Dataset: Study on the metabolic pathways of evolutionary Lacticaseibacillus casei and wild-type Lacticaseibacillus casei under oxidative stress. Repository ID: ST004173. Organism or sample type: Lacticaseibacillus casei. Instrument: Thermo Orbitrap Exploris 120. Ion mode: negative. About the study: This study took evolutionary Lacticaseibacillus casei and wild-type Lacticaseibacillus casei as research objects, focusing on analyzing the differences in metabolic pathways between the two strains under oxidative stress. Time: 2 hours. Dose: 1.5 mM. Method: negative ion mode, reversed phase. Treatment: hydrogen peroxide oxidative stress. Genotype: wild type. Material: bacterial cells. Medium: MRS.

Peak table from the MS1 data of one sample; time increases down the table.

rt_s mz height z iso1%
324 339.1663 1.8e6 1 20
324 208.8249 5.8e5 - -
324 293.1610 5.5e5 1 21
324 329.1379 4.3e5 - -
325 91.0037 8.9e5 - -
325 148.9188 5.2e5 - -
325 517.1256 4.3e5 - -
326 297.7333 9.7e5 - -
326 437.2907 2.2e6 1 25
327 118.9327 5.7e5 - -
327 199.8511 9.5e5 - -
328 118.9269 1.4e6 - -
328 253.7939 4.6e5 1 29
328 98.9392 1.9e6 - -
328 923.5060 4.8e5 - -
329 299.7304 4.8e5 - -
329 653.0686 4.9e5 1 25
329 582.1416 3.9e5 - -
330 415.1793 6.2e5 1 26
330 351.2306 1.7e6 1 21
330 383.2412 7.7e5 1 27
330 98.9391 2.0e6 - -
331 75.0087 1.8e6 - -
331 116.9223 7.1e5 - -
331 272.0930 5.6e5 - -
332 581.1380 1.5e6 - -
332 118.9269 1.4e6 - -
332 116.9210 7.3e5 - -
332 403.0031 4.0e5 - -
332 98.9392 2.3e6 - -
332 327.2541 7.9e5 - -
332 309.2072 6.5e5 1 21
332 645.1506 2.6e6 1 24
332 717.0809 9.4e5 1 34
332 635.1220 5.6e5 1 32
333 745.0758 9.9e5 1 35
333 285.1115 5.8e5 - -
333 249.1349 4.3e5 - -
333 295.1403 1.5e6 1 15
333 509.2887 8.5e5 - -
333 349.0599 5.0e5 1 29
334 597.1331 1.0e6 1 21
334 100.9373 4.1e5 - -
335 355.2489 2.9e6 1 22
335 116.9211 6.3e5 - -
335 699.1344 4.0e5 1 28
335 709.1632 1.8e6 1 26
335 781.0934 8.4e5 1 36
336 809.0882 2.9e6 1 40
336 75.0087 1.6e6 - -
336 98.9391 2.1e6 - -
337 661.1454 1.2e6 1 23
337 761.0708 5.5e5 1 41
337 733.0761 4.3e5 1 37
337 75.0087 1.6e6 - -
337 118.9269 1.4e6 - -
337 845.1060 8.7e5 1 37
338 773.1755 1.7e6 1 29
338 91.0037 8.2e5 - -
339 725.1580 8.3e5 1 25
339 128.0102 3.9e5 - -
339 75.0087 1.6e6 - -
339 825.0832 1.3e6 1 30
340 407.2472 4.5e5 - -
340 909.1183 7.8e5 1 41
341 118.9269 1.4e6 - -
341 98.9391 2.2e6 - -
341 338.7609 4.1e5 - -
341 889.0958 1.2e6 1 42
341 789.1704 5.8e5 1 37
342 746.5064 4.0e5 - -
342 128.0353 7.4e5 - -
342 693.4716 6.7e5 - -
342 973.1309 6.0e5 1 51
342 239.0674 1.4e6 1 12
343 553.3149 2.5e6 - -
343 118.9269 1.4e6 - -
343 953.1085 9.6e5 1 45
343 853.1829 4.1e5 - -
343 293.2123 2.4e6 1 20
343 311.2229 2.3e6 1 20
343 677.4762 5.1e5 - -
344 525.2837 4.2e5 - -
344 661.1454 4.8e5 - -
345 588.4670 1.3e6 - -
345 763.1466 4.3e5 - -
345 98.9392 2.4e6 - -
345 283.1704 5.3e5 - -
346 339.2540 2.7e6 1 26
346 383.2803 2.1e6 1 25
346 427.3065 1.4e6 1 26
346 190.9285 5.6e5 - -
346 515.3593 3.9e5 1 30
346 690.5086 9.5e5 - -
346 471.3329 9.0e5 1 29
347 98.9392 2.6e6 - -
347 153.8686 1.9e6 - -
347 837.1881 1.9e6 1 31
347 193.8156 1.2e6 - -
347 205.8397 5.8e5 - -
347 118.9328 4.8e5 - -
347 725.1579 4.3e5 1 36
347 256.8464 1.7e6 - -
347 400.1478 1.4e6 1 25
347 355.2278 1.2e6 1 30
347 116.9212 7.0e5 - -
347 827.1591 6.0e5 1 29
347 207.8368 5.2e5 - -
347 100.9378 4.6e5 - -
347 442.0902 1.4e6 1 20
348 87.0087 1.4e6 - -
348 233.1548 3.0e6 1 18
348 381.1738 2.1e6 1 31
348 725.3968 8.5e5 1 38
348 889.0960 7.0e5 1 40
348 129.0194 6.6e5 - -
348 402.1445 4.3e5 1 38
348 901.2006 1.8e6 1 33
348 722.5064 4.5e5 - -
348 789.1704 4.3e5 - -
348 243.1967 1.3e6 1 16
348 357.2645 6.9e5 1 21
348 891.1716 6.1e5 1 26
349 955.1837 5.1e5 1 41
349 146.9386 3.9e5 - -
349 965.2128 1.7e6 1 33
349 160.8420 4.8e5 - -
349 853.1829 4.4e5 1 49
350 953.1084 7.5e5 - -
352 297.2436 9.3e5 - -
352 457.2115 7.9e5 1 35
352 447.1829 5.6e5 1 29
352 393.1953 4.4e5 1 28
352 128.0102 4.3e5 - -
352 574.0447 4.0e5 1 26
353 257.8467 4.2e5 - -
353 384.1815 3.9e5 - -
354 100.9370 8.0e5 1 10
354 116.9221 6.7e5 - -
356 313.2386 9.7e5 1 23
356 314.1399 8.0e5 1 22
357 269.2123 9.0e5 1 17
358 295.2279 5.4e5 1 16
359 75.0087 1.3e6 - -
360 554.3185 7.5e5 - -
360 742.5395 5.9e5 - -
361 602.4827 2.0e6 - -
361 102.9319 1.8e6 - -
361 473.2827 1.7e6 1 34
361 716.5247 8.4e5 1 45
361 100.9377 6.5e5 - -
361 100.9292 5.4e5 - -
361 145.9236 3.3e6 - -
361 182.9887 1.1e6 - -
361 116.9217 8.9e5 - -
361 128.0102 6.3e5 - -
361 409.3112 4.6e5 - -
361 163.8974 4.4e5 - -
361 116.9214 8.0e5 - -
362 771.5183 5.2e5 - -
363 196.8114 4.7e5 - -
363 100.9294 5.3e5 - -
363 472.0431 4.8e5 1 31
363 436.0665 6.5e5 1 26
363 379.1891 4.0e5 - -
363 537.3281 5.4e5 1 32
363 411.1267 5.1e5 1 44
365 347.1713 1.8e6 1 22
365 337.1427 8.3e5 1 19
366 87.0087 1.2e6 - -
366 297.1861 6.5e5 1 19
368 353.2123 3.9e5 1 23
368 356.1867 5.1e5 1 36
368 102.9378 4.3e5 - -
368 249.1497 1.1e6 1 15
368 118.9269 9.4e5 - -
368 201.8021 2.6e6 - -
368 116.9213 6.7e5 - -
369 367.2466 1.5e6 1 20
369 155.8657 1.1e6 - -
369 435.2342 5.9e5 1 25
369 380.2808 4.8e5 1 28
369 162.8390 4.5e5 - -
369 447.1899 4.0e5 - -
369 418.1585 3.9e5 1 37
369 399.1844 1.8e6 1 29
369 335.2360 9.0e5 1 22
370 333.2201 5.6e5 - -
371 118.9269 1.2e6 - -
371 371.2228 7.2e5 1 23
372 102.9319 1.7e6 - -
372 563.3440 8.9e5 1 30
372 325.2173 4.1e5 1 30
373 337.1872 5.7e5 1 25
373 100.9294 4.0e5 - -
373 145.9236 3.2e6 - -
374 128.0102 6.4e5 - -
375 118.9269 1.0e6 - -
376 100.9292 5.0e5 - -
377 128.0102 6.7e5 - -
